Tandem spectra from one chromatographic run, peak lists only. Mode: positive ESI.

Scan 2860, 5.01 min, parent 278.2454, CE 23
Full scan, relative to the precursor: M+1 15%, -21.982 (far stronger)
m/z;int
53.0625;21
54.9227;16
121.0203;19
136.1048;15
162.8979;17
179.2308;17
278.2452;999

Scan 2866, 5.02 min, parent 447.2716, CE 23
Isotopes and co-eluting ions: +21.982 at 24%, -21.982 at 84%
m/z;int
65.0496;25
83.8650;22
83.8843;22
198.2534;23
269.8747;23
324.2715;23
429.1459;49
447.2719;999

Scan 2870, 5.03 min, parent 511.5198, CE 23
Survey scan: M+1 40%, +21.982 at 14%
m/z;int
82.0735;126
104.1069;999
105.1105;285
117.8553;130
139.9289;115
152.1660;125
174.0332;123
184.0732;979
185.0771;262
198.2538;120
239.9152;139
256.2634;197
339.0737;128
493.3477;430

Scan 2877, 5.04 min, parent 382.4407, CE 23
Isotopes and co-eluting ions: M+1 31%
m/z;int
60.9973;893
103.1345;949
104.9114;877
288.9652;894
382.4405;999

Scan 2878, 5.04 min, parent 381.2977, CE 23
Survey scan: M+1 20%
m/z;int
50.0221;16
142.0071;16
184.2102;16
267.0469;15
381.2977;999

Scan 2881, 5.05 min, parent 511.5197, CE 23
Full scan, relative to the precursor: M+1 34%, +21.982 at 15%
m/z;int
66.9310;481
69.0626;502
146.0563;549
184.0727;999
192.0055;495
271.9672;685
327.2025;648
357.2074;566
420.6913;537

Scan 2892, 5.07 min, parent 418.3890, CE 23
m/z;int
50.0139;14
202.9719;14
241.1370;15
291.0446;14
363.1729;36
418.3900;999

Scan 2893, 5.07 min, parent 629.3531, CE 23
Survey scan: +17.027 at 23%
m/z;int
89.0597;637
104.1389;574
250.2581;482
254.2244;519
298.3167;499
301.3734;625
415.2546;999
534.9407;613

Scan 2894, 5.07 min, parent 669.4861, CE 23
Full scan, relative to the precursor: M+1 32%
m/z;int
184.0733;999
669.4858;529

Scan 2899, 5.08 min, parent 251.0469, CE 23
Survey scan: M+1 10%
m/z;int
117.0911;9
135.0807;19
233.2266;6
251.0466;999

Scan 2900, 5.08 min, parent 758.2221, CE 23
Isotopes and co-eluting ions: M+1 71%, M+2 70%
m/z;int
167.0549;43
221.0848;127
225.0432;67
239.0948;180
281.0509;345
283.2631;608
295.1032;98
299.0615;820
300.0619;150
341.0190;58
355.0697;444
356.0713;78
359.0290;185
369.1223;64
415.0363;287
416.0354;79
429.0887;717
430.0899;161
503.1072;999
504.1070;300
595.5754;45
619.1779;42
741.5369;121
758.2217;679

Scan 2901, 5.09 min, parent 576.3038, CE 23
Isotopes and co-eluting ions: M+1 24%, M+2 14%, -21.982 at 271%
m/z;int
86.0006;12
102.1274;24
113.1452;15
120.0069;15
132.9280;13
184.0734;31
246.2592;14
300.9773;14
302.9807;16
386.9896;14
515.2520;27
533.2610;14
576.3030;999

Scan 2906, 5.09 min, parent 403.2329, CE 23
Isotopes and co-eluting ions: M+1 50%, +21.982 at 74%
m/z;int
75.1065;212
90.9765;999
270.7246;280
273.1804;732

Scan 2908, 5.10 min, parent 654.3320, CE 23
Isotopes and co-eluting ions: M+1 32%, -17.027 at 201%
m/z;int
104.0880;148
122.8590;153
157.1208;173
159.9382;165
171.9863;186
179.9497;150
184.0735;999
185.0768;226
373.8408;171
390.3045;165
434.8444;183
593.4177;189

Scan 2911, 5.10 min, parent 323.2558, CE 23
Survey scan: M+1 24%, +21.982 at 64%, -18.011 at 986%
m/z;int
76.0618;57
76.0815;60
133.1411;53
168.1690;52
199.0636;54
205.0629;55
323.2562;999

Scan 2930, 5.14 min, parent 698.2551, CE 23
m/z;int
74.0306;240
80.0950;211
184.0735;999
221.0848;331
239.0948;465
295.1038;433
369.1233;324
639.3616;344

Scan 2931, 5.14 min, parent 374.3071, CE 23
m/z;int
326.3426;999

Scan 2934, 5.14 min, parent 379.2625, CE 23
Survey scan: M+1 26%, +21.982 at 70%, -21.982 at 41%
m/z;int
50.0509;5
105.9036;5
379.2624;999

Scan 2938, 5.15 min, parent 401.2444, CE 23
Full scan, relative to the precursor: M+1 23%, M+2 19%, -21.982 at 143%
m/z;int
57.0699;5
83.0854;5
145.0472;16
239.2364;6
401.2444;999

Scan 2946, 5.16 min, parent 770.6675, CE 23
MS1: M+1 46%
m/z;int
85.1011;76
102.1276;999

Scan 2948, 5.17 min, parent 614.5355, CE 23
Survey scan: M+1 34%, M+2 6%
m/z;int
102.1277;990
184.0734;999
222.7515;520
264.8263;461
281.1678;458
357.0666;921
359.0650;603
364.8798;464
415.2545;653
539.8400;531
572.0017;449
579.8261;478
583.5801;523

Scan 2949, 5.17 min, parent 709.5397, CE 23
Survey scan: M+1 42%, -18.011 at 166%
m/z;int
79.0793;197
106.0942;181
110.9875;209
116.1457;178
136.1095;179
144.0501;191
184.0737;709
189.9173;165
202.0889;321
235.8043;171
311.0558;167
351.1019;172
353.2671;261
379.2626;320
413.3769;190
691.5276;999

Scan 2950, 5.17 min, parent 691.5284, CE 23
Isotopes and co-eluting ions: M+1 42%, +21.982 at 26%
m/z;int
184.0734;14
632.3951;7
691.5289;999

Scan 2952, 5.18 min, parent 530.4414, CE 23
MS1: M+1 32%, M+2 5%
m/z;int
100.0452;54
104.1069;461
105.1106;70
120.9661;76
127.8849;57
139.9776;50
145.9980;59
164.0083;445
184.0733;523
185.0769;104
367.3205;199
369.2998;961
389.3038;72
397.3321;173
401.2440;89
462.2191;128
463.2156;181
487.2794;999
488.2834;69
499.4696;57
512.3948;235
515.0858;53

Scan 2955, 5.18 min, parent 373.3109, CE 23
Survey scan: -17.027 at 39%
m/z;int
55.9738;693
59.0102;599
72.9894;607
134.0454;622
156.9844;597
173.9367;617
201.0685;584
253.1618;520
267.7109;556
326.3427;999
356.3537;590
373.3104;793

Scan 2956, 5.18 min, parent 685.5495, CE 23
m/z;int
73.0467;84
133.0859;41
184.0734;165
221.0847;113
225.0431;57
239.0950;90
299.0617;107
313.2747;177
342.0177;57
355.0701;294
356.0704;311
357.0675;129
359.0289;282
360.0287;227
361.0255;85
412.3105;999
413.3076;271
429.0888;495
430.0894;687
431.0873;386
490.0551;55
551.5024;184
570.4055;58
650.5400;639
651.5358;167

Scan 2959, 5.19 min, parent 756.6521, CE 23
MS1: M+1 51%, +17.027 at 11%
m/z;int
88.1120;999
400.2498;102
401.2434;183

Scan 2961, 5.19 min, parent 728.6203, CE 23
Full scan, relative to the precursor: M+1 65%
m/z;int
133.0861;306
137.1676;336
184.0736;999
523.8440;317

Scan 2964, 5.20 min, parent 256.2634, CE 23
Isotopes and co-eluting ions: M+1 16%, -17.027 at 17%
m/z;int
256.2632;999

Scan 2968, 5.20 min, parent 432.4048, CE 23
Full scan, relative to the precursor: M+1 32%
m/z;int
96.0220;596
210.9450;505
313.2062;999
369.2303;926

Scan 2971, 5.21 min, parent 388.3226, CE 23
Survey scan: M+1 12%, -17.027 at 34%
m/z;int
133.9532;839
168.9435;893
239.2372;880
246.1065;989
254.2044;814
344.1360;945
388.3200;999

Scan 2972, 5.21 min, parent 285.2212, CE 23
m/z;int
225.1633;10
285.2212;999

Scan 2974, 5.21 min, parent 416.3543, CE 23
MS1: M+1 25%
m/z;int
87.0440;609
91.0575;132
213.7842;137
231.0810;181
239.2369;205
296.1971;681
313.2056;287
314.2082;999
321.0806;139
370.2349;982
401.0151;119

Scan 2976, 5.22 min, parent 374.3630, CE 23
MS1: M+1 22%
m/z;int
326.3423;6
374.3627;999

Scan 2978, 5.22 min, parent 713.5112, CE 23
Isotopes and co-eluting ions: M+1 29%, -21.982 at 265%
m/z;int
184.0733;13
375.8376;6
696.5452;25
713.5110;999

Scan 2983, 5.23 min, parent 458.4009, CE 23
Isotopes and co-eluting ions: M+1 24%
m/z;int
59.0107;505
67.9802;405
89.9705;487
146.9124;399
158.2014;474
257.9718;456
401.2430;999

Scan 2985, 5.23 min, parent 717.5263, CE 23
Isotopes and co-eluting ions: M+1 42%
m/z;int
184.0736;25
202.0656;13
262.8762;8
406.0088;8
597.8782;9
669.1633;8
717.5262;999

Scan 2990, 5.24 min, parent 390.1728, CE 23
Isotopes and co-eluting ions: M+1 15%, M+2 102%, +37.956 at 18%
m/z;int
52.9619;999
99.0928;801
104.9726;936
158.1194;785
285.1525;859
353.6788;797

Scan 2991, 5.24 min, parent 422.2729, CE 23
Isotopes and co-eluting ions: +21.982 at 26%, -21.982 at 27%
m/z;int
292.1188;19
327.2042;15
386.3489;22
422.2733;999

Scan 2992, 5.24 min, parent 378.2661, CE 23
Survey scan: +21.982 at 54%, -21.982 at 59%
m/z;int
65.9631;17
73.9981;19
78.9449;19
97.0257;17
160.8458;18
223.8908;20
378.2662;999

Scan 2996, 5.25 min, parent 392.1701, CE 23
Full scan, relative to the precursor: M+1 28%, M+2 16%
m/z;int
165.8916;999
185.9684;794
210.8371;856
348.2995;937
360.1736;951

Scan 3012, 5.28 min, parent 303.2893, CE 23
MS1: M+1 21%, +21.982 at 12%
m/z;int
104.9404;281
145.8777;330
237.1335;999

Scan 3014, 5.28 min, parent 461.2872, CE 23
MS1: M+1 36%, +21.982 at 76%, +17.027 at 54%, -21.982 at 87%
m/z;int
55.9543;18
56.9150;23
149.0710;22
176.0794;19
183.1612;18
257.3107;21
269.2529;19
269.8013;20
346.9489;20
461.2873;999

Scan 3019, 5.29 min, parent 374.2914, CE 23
m/z;int
326.3417;999

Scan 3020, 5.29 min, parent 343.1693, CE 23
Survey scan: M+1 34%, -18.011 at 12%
m/z;int
156.0558;999
230.0301;885

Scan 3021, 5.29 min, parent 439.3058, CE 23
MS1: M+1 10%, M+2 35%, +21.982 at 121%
m/z;int
85.9269;785
225.2016;817
378.2685;860
379.2603;999

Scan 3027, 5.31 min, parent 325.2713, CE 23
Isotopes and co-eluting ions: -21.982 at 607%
m/z;int
76.9198;18
105.9860;16
109.9108;17
120.9377;18
221.0959;22
228.7556;16
292.2236;22
325.2719;999

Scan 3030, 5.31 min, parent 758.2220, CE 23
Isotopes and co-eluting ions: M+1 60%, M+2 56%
m/z;int
149.0451;92
167.0559;106
184.0733;91
221.0845;201
225.0434;104
239.0951;187
281.0507;323
295.1038;59
299.0616;999
320.8436;41
341.0175;91
355.0701;462
359.0283;344
369.1212;40
415.0364;421
429.0887;538
433.0450;46
503.1071;536
504.1062;47
758.2220;95

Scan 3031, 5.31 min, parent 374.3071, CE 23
m/z;int
326.3417;999

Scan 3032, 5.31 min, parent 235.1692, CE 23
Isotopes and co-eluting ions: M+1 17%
m/z;int
109.9839;10
235.1692;999

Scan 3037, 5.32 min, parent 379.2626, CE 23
m/z;int
71.9398;48
212.1458;52
216.1822;47
335.2554;107
379.2595;999

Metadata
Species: Homo sapiens
Instrument: Thermo Orbitrap Exploris 240
Study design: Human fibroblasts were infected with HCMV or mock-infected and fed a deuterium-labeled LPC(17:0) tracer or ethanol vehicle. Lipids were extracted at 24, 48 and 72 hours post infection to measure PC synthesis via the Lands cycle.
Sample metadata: time: 72 hours post infection; treatment: HCMV infection (TB40/E-GFP); strain: HFF-hTERT fibroblasts; material: cultured fibroblast cells
Project: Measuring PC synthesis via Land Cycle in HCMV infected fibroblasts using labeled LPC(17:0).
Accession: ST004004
